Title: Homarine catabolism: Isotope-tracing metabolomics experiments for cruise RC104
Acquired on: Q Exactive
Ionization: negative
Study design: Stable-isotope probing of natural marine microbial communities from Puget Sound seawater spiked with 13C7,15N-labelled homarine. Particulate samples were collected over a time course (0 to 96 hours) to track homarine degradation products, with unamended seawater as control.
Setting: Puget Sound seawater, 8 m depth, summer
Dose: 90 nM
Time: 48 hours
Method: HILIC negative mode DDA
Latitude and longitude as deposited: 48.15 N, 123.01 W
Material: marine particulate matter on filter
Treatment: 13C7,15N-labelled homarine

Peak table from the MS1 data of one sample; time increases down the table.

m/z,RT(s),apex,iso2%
126.031,175,1.9e4,-
66.008,175,1.8e4,-
111.055,177,5.1e4,-
134.071,177,3.0e4,-
177.077,177,2.6e4,-
129.042,177,1.7e4,-
61.001,178,1.2e5,-
157.011,178,1.5e4,-
114.018,179,3.2e4,-
122.032,179,2.5e4,-
113.034,179,2.2e4,-
61.017,180,4.2e4,-
171.067,180,3.0e4,-
99.044,180,1.5e4,-
126.031,182,2.0e4,-
152.985,182,1.7e4,-
229.038,182,1.6e4,-
145.051,183,1.1e5,-
120.055,183,1.0e5,-
105.044,183,9.2e4,-
130.040,183,7.7e4,-
131.035,183,6.1e4,-
157.051,183,5.8e4,-
147.067,183,4.0e4,-
96.055,183,3.8e4,-
162.066,183,2.4e4,-
173.083,183,2.0e4,-
90.008,183,2.0e4,-
116.024,183,1.8e4,-
173.045,183,1.8e4,-
107.037,183,1.7e4,-
161.082,183,1.7e4,-
87.007,183,1.5e4,-
126.986,186,4.2e4,-
61.036,186,3.7e4,-
138.940,186,1.5e4,-
212.123,187,1.6e4,-
127.002,188,2.1e4,-
115.006,188,1.7e4,-
61.998,190,2.9e4,-
212.026,190,1.7e4,-
101.023,190,1.5e4,-
182.012,191,6.6e4,-
145.051,191,6.4e4,-
117.054,191,2.6e4,-
111.019,191,2.3e4,-
125.993,191,2.2e4,-
61.115,192,8.8e4,-
83.049,192,1.7e4,-
124.000,192,1.6e4,-
96.984,194,2.5e4,-
236.124,195,1.6e4,-
212.017,196,3.6e4,-
127.039,196,1.5e4,-
202.127,198,1.5e4,-
61.000,199,1.2e5,-
211.279,199,4.7e4,-
265.129,199,3.4e4,-
76.987,199,1.6e4,-
147.066,200,2.5e4,-
61.026,200,1.8e4,-
121.051,203,1.1e5,-
136.050,203,7.0e4,-
148.050,203,6.9e4,-
163.062,203,6.7e4,-
122.035,203,6.0e4,-
131.035,203,6.0e4,-
95.024,203,5.8e4,-
150.066,203,5.7e4,-
133.051,203,5.5e4,-
124.050,203,4.5e4,-
127.050,203,2.1e4,-
133.040,203,1.8e4,-
123.019,203,1.8e4,-
135.055,203,1.7e4,-
103.919,203,1.7e4,-
140.045,203,1.7e4,-
174.078,203,1.6e4,-
160.062,203,1.6e4,-
152.045,203,1.6e4,-
139.050,203,1.5e4,-
156.056,203,1.5e4,-
164.045,203,1.4e4,-
61.004,203,1.4e4,-
171.067,204,4.0e4,-
157.051,204,3.4e4,-
160.948,204,1.7e4,-
61.115,205,8.8e4,-
164.001,208,2.0e4,-
61.998,208,2.0e4,-
187.061,208,1.7e4,-
138.068,208,1.3e4,-
88.039,210,4.4e4,-
133.049,210,4.1e4,-
172.061,211,2.4e4,-
151.006,211,2.3e4,-
272.161,211,1.5e4,-
159.066,212,1.4e4,-
247.118,212,1.4e4,-
196.910,213,6.3e4,-
167.070,213,3.1e4,-
131.035,213,2.8e4,-
96.934,213,2.1e4,-
101.034,213,1.5e4,-
126.904,215,2.2e4,-
265.157,215,1.5e4,-
125.899,216,2.4e4,-
302.172,216,1.6e4,-
294.179,217,1.8e4,-
117.091,217,1.4e4,-
208.064,218,1.5e4,-
61.003,218,1.4e4,-
212.874,220,4.9e4,-
61.017,220,4.5e4,-
126.952,220,3.7e4,-
120.055,221,7.6e4,-
65.013,221,7.4e4,-
121.051,221,5.8e4,-
111.055,221,5.1e4,-
110.035,221,4.1e4,-
122.035,221,3.7e4,-
117.927,221,3.6e4,-
131.035,221,3.5e4,-
95.024,221,3.3e4,-
171.067,221,3.3e4,-
108.055,221,3.0e4,-
66.008,221,3.0e4,-
177.077,221,2.1e4,-
121.040,221,2.1e4,-
182.930,221,1.5e4,-
69.008,221,1.5e4,-
138.030,221,1.4e4,-
212.094,223,9.4e4,-
118.040,223,5.0e4,-
186.078,223,4.1e4,-
159.067,223,3.3e4,-
119.060,223,1.6e4,-
198.078,223,1.6e4,-
98.035,223,1.6e4,-
118.941,223,1.5e4,-
164.082,223,1.4e4,-
133.059,223,1.3e4,-
135.049,224,1.7e4,-
143.034,225,1.7e4,-
173.082,226,2.6e4,-
162.066,226,2.2e4,-
89.013,226,1.6e4,-
133.040,226,1.6e4,-
202.073,226,1.6e4,-
156.056,226,1.5e4,-
145.051,227,8.3e4,-
61.115,227,7.8e4,-
130.040,227,5.7e4,-
147.067,227,3.2e4,-
93.008,227,2.4e4,-
107.037,227,1.4e4,-
61.000,229,9.5e4,-
82.028,229,9.4e4,-
136.990,229,7.1e4,-
123.055,229,6.9e4,-
121.028,229,5.4e4,-
131.035,229,4.9e4,-
68.013,229,4.9e4,-
122.023,229,4.3e4,-
76.987,229,2.8e4,-
159.066,229,2.8e4,-
108.019,229,2.5e4,-
90.008,229,2.1e4,-
84.027,229,1.8e4,-
74.023,229,1.8e4,-
161.082,229,1.8e4,-
215.082,229,1.6e4,-
111.044,229,1.6e4,-
135.043,229,1.5e4,-
135.055,229,1.5e4,-
149.046,229,1.5e4,-
355.187,229,1.4e4,-
474.285,229,1.4e4,-
211.279,230,4.3e4,-
61.003,230,1.4e4,-
90.932,230,1.4e4,-
212.094,231,1.0e5,-
61.115,231,8.1e4,-
231.134,231,6.8e4,-
61.998,231,3.3e4,-
187.116,231,2.6e4,-
233.066,231,2.5e4,-
61.001,233,1.1e5,-
212.132,233,3.2e4,-
100.945,233,3.1e4,-
178.017,234,5.0e4,-
244.905,234,1.8e4,-
83.049,234,1.4e4,-
80.010,235,5.5e4,-
173.045,235,2.6e4,-
250.094,235,2.3e4,-
265.119,235,1.3e4,-
141.000,236,7.7e4,-
150.921,236,4.7e4,-
145.049,236,3.2e4,-
